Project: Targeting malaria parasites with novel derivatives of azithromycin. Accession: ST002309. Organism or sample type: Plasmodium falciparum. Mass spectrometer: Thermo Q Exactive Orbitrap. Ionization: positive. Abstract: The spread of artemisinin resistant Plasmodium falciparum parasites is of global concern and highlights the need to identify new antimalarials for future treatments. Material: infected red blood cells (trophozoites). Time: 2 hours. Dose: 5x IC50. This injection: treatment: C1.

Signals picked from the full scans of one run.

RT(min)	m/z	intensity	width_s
0.19	227.219	3.1e4	20
0.19	227.194	2.6e4	26
0.24	453.467	2.5e4	9
0.26	453.257	2.4e4	21
0.29	340.177	3.5e4	12
0.29	227.130	2.8e4	8
0.31	342.266	3.2e4	28
0.34	340.190	5.0e4	18
0.34	340.340	3.6e4	20
0.34	340.294	2.8e4	28
0.34	277.731	2.5e4	7
0.44	453.237	3.4e4	20
0.44	904.830	2.8e4	9
0.46	362.789	3.8e4	5
0.48	392.287	2.6e4	31
0.53	227.156	2.5e4	29
0.56	310.243	2.3e4	7
0.66	428.424	3.7e4	7
0.66	221.117	2.7e4	16
0.66	578.588	2.6e4	11
0.69	340.329	3.0e4	19
0.69	227.213	2.5e4	14
0.71	340.294	3.2e4	13
0.79	163.075	2.4e4	5
0.81	183.065	3.4e4	68
0.84	227.194	2.5e4	35
0.96	413.288	4.3e4	18
0.96	340.180	2.7e4	6
0.98	239.128	4.9e4	32
0.98	150.027	3.0e4	10
1.01	362.241	2.4e4	11
1.08	342.265	2.4e4	9
1.08	340.718	2.3e4	11
1.13	227.138	4.9e4	5
1.13	227.156	2.9e4	15
1.13	130.967	2.7e4	17
1.13	118.086	2.3e4	8
1.15	340.189	6.2e4	6
1.15	453.236	4.3e4	8
1.18	362.023	2.5e4	9
1.21	340.204	3.2e4	20
1.21	453.258	2.7e4	16
1.23	340.327	6.6e4	9
1.23	227.212	5.1e4	9
1.23	453.448	4.9e4	9
1.26	88.076	2.7e4	14
1.28	340.718	2.4e4	8
1.36	227.129	2.7e4	12
1.38	277.731	2.5e4	15
1.40	340.294	3.5e4	30
1.41	304.248	2.5e4	12
1.43	340.315	3.2e4	22
1.43	174.112	2.3e4	4
1.45	104.071	2.6e4	17
1.46	340.042	2.6e4	12
1.50	280.162	2.4e4	10
1.51	373.233	3.6e4	21
1.51	362.241	2.6e4	18
1.53	340.191	6.4e4	3
1.53	340.339	5.5e4	4
1.53	227.139	5.3e4	9
1.53	227.219	4.9e4	3
1.53	453.239	4.8e4	4
1.53	453.465	4.3e4	4
1.55	343.306	4.3e4	65
1.56	165.055	3.8e4	43
1.56	428.425	3.6e4	9
1.56	340.294	3.5e4	28
1.56	340.718	2.5e4	12
1.56	340.804	2.5e4	16
1.58	453.257	2.8e4	10
1.58	340.176	2.5e4	5
1.63	340.203	3.5e4	15
1.63	177.055	2.5e4	25
1.70	663.848	3.7e4	9
1.73	453.239	3.6e4	17
1.73	342.265	2.7e4	5
1.73	453.430	2.6e4	20
1.78	340.192	4.5e4	14
1.78	130.966	2.5e4	13
1.78	340.718	2.4e4	7
1.80	453.466	3.5e4	6
1.80	300.204	3.0e4	8
1.80	317.172	2.6e4	4
1.83	332.257	3.4e4	6
1.95	156.102	2.3e4	10
1.97	497.337	3.7e4	25
1.97	244.264	3.6e4	57
1.97	227.138	3.5e4	17
1.97	227.194	3.2e4	37
1.97	329.006	3.0e4	18
1.98	340.336	5.0e4	5
1.98	227.218	4.1e4	7
2.00	340.204	3.6e4	20
2.01	453.258	2.7e4	15
2.05	340.329	3.3e4	6
2.07	340.178	4.6e4	6
2.07	453.220	3.7e4	5
2.07	227.130	3.4e4	10
2.07	453.450	2.7e4	6
